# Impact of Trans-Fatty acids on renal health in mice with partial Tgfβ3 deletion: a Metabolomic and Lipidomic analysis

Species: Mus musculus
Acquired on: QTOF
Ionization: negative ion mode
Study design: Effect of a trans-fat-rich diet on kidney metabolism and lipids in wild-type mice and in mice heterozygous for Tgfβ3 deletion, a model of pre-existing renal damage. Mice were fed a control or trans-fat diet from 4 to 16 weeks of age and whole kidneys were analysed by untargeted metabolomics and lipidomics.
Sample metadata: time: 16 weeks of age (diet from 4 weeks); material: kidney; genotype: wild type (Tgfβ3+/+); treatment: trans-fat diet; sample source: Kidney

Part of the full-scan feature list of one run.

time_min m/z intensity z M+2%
19.16 255.010 1.9e3 - -
19.16 913.662 1.2e3 - -
19.16 363.927 1.1e3 - -
19.16 117.935 1.1e3 - -
19.18 1100.147 2.1e3 - -
19.18 1114.151 2.0e3 - -
19.18 336.989 1.1e3 - -
19.18 713.650 1.1e3 - -
19.18 328.903 1.0e3 - -
19.18 215.867 1.0e3 - -
19.19 1110.174 2.4e3 - -
19.19 860.636 1.1e3 - -
19.21 598.007 1.3e3 - -
19.21 652.080 1.2e3 - -
19.23 1124.170 3.1e3 - -
19.24 847.679 1.8e3 - -
19.28 350.861 1.1e3 - -
19.29 1047.937 1.1e3 - -
19.33 339.873 1.1e3 - -
19.34 1116.142 1.8e3 - -
19.36 181.926 2.7e3 - -
19.36 336.868 1.9e3 - -
19.36 225.916 1.8e3 - -
19.36 878.088 1.5e3 - -
19.36 1118.138 1.1e3 - -
19.36 215.867 1.0e3 - -
19.38 467.917 1.3e3 - -
19.39 356.029 1.4e3 - -
19.39 222.978 1.0e3 - -
19.39 281.960 1.0e3 - -
19.41 1094.929 2.1e3 - -
19.41 329.029 2.1e3 - -
19.41 300.936 1.1e3 - -
19.41 474.836 1.0e3 - -
19.43 671.030 1.2e3 - -
19.44 258.917 1.7e3 - -
19.44 329.958 1.7e3 - -
19.44 255.942 1.5e3 - -
19.46 301.932 2.1e3 - -
19.48 448.976 1.7e3 - -
19.48 1103.142 1.6e3 1 -
19.48 1117.140 1.4e3 - -
19.48 429.048 1.1e3 - -
19.49 453.789 1.0e3 - -
19.51 460.001 2.9e3 - -
19.51 1101.146 1.9e3 - -
19.51 336.860 1.8e3 - -
19.51 456.007 1.2e3 - -
19.53 330.954 2.3e3 - -
19.53 400.973 1.0e3 - -
19.54 248.883 1.1e3 - -
19.54 170.988 1.0e3 - -
19.56 221.025 1.1e3 - -
19.58 211.919 1.3e3 - -
19.58 522.992 1.2e3 - -
19.59 1115.147 1.7e3 - -
19.59 326.903 1.7e3 - -
19.59 518.036 1.3e3 - -
19.59 397.227 1.1e3 - -
19.59 250.985 1.0e3 - -
19.59 325.005 1.0e3 - -
19.61 494.876 1.4e3 - -
19.61 672.027 1.3e3 - -
19.61 341.109 1.2e3 - -
19.63 413.002 2.3e3 - -
19.64 794.432 2.0e3 - -
19.66 804.461 2.9e3 1 46
19.66 814.490 1.9e3 1 -
19.68 319.889 1.4e3 - -
19.68 796.430 1.3e3 - -
19.71 68.996 1.1e3 - -
19.73 928.680 2.1e3 - -
19.73 256.935 1.9e3 - -
19.73 414.005 1.1e3 - -
19.74 248.964 1.2e3 - -
19.76 386.983 1.6e3 - -
19.78 927.677 3.3e3 - -
19.78 226.966 1.2e3 - -
19.81 648.630 1.1e3 - -
19.83 1126.169 3.1e3 - -
19.83 783.523 2.2e3 1 47
19.83 711.627 1.5e3 1 -
19.84 147.011 1.1e3 - -
19.86 990.634 1.2e3 - -
19.88 1005.619 1.8e3 - -
19.88 166.995 1.1e3 - -
19.89 1007.621 1.2e3 - -
19.89 1036.993 1.1e3 - -
19.89 275.904 1.1e3 - -
19.91 1004.614 1.6e3 - -
19.91 1128.167 1.4e3 1 -
19.93 281.985 1.3e3 - -
19.96 295.992 2.7e3 - -
19.96 862.699 1.5e3 - -
20.01 1174.165 1.7e3 - -
20.01 523.989 1.6e3 - -
20.01 166.921 1.1e3 - -
20.03 1186.190 2.2e3 - -
20.03 272.978 1.0e3 - -
20.04 336.865 2.4e3 - -
20.04 1184.193 2.0e3 - -
20.04 597.010 1.1e3 - -
20.06 918.667 1.1e3 - -
20.08 804.069 1.4e3 - -
20.08 202.930 1.4e3 - -
20.08 131.996 1.3e3 - -
20.08 363.927 1.1e3 - -
20.08 401.975 1.1e3 - -
20.09 398.034 1.3e3 - -
20.09 128.997 1.2e3 - -
20.09 143.938 1.2e3 - -
20.13 376.951 1.7e3 - -
20.16 330.954 2.3e3 - -
20.18 258.932 1.2e3 - -
20.18 149.908 1.1e3 - -
20.18 89.918 1.0e3 - -
20.19 266.969 1.1e3 - -
20.19 745.048 1.0e3 - -
20.21 430.012 1.4e3 - -
20.23 461.000 1.1e3 - -
20.24 86.976 1.0e3 - -
20.28 336.861 2.9e3 - -
20.29 1170.210 1.4e3 - -
20.31 188.947 1.3e3 - -
20.34 745.956 1.0e3 - -
20.36 521.992 2.5e3 - -
20.38 257.919 1.1e3 - -
20.38 326.877 1.1e3 - -
20.38 236.969 1.1e3 - -
20.39 377.949 1.2e3 - -
20.43 123.878 1.3e3 - -
20.43 243.890 1.1e3 - -
20.44 1189.168 1.5e3 - -
20.44 248.967 1.1e3 - -
20.46 325.004 1.2e3 - -
20.48 289.907 1.1e3 - -
20.49 1188.172 1.7e3 - -
20.49 742.076 1.2e3 - -
20.49 732.048 1.1e3 - -
20.51 666.064 1.9e3 - -
20.53 483.976 1.1e3 - -
20.53 221.025 1.1e3 - -
20.53 1192.156 1.0e3 - -
20.54 344.860 1.0e3 - -
20.56 741.082 1.2e3 - -
20.56 325.904 1.1e3 - -
20.58 1191.159 1.3e3 - -
20.58 363.926 1.1e3 - -
20.59 1198.189 2.3e3 - -
20.59 171.875 1.3e3 - -
20.59 122.895 1.2e3 - -
20.59 112.932 1.2e3 - -
20.59 139.890 1.2e3 - -
20.59 307.969 1.1e3 - -
20.59 589.758 1.0e3 - -
20.61 1171.211 1.3e3 1 61
20.63 1185.194 2.2e3 - -
20.63 1175.165 1.7e3 1 89
20.63 1190.161 1.6e3 - -
20.63 591.765 1.1e3 - -
20.66 1187.189 1.5e3 - -
20.66 800.117 1.1e3 - -
20.68 1200.188 2.6e3 1 -
20.68 656.033 1.2e3 - -
20.69 1178.157 1.4e3 - -
20.69 120.939 1.1e3 - -
20.69 954.104 1.1e3 - -
20.71 129.868 2.1e3 - -
20.71 145.897 1.5e3 - -
20.71 260.916 1.4e3 - -
20.71 231.931 1.2e3 - -
20.71 344.858 1.1e3 - -
20.73 353.862 1.5e3 - -
20.73 321.892 1.1e3 - -
20.74 368.005 1.2e3 - -
20.76 449.971 2.1e3 - -
20.76 98.939 1.3e3 - -
20.76 218.983 1.2e3 - -
20.76 1038.154 1.2e3 - -
20.78 257.921 1.3e3 - -
20.78 236.969 1.2e3 - -
20.78 184.920 1.2e3 - -
20.79 402.976 1.3e3 - -
20.81 202.932 1.6e3 - -
20.81 371.004 1.4e3 - -
20.81 325.902 1.3e3 - -
20.81 131.881 1.1e3 - -
20.83 456.861 1.0e3 - -
20.84 188.933 1.9e3 - -
20.86 378.081 1.2e3 - -
20.86 484.820 1.2e3 - -
20.88 730.051 1.3e3 - -
20.88 123.878 1.3e3 - -
20.88 149.907 1.0e3 - -
20.89 439.815 1.3e3 - -
20.89 806.067 1.1e3 - -
20.91 302.929 1.2e3 - -
20.91 226.966 1.2e3 - -
20.91 377.949 1.1e3 - -
20.91 552.793 1.1e3 - -
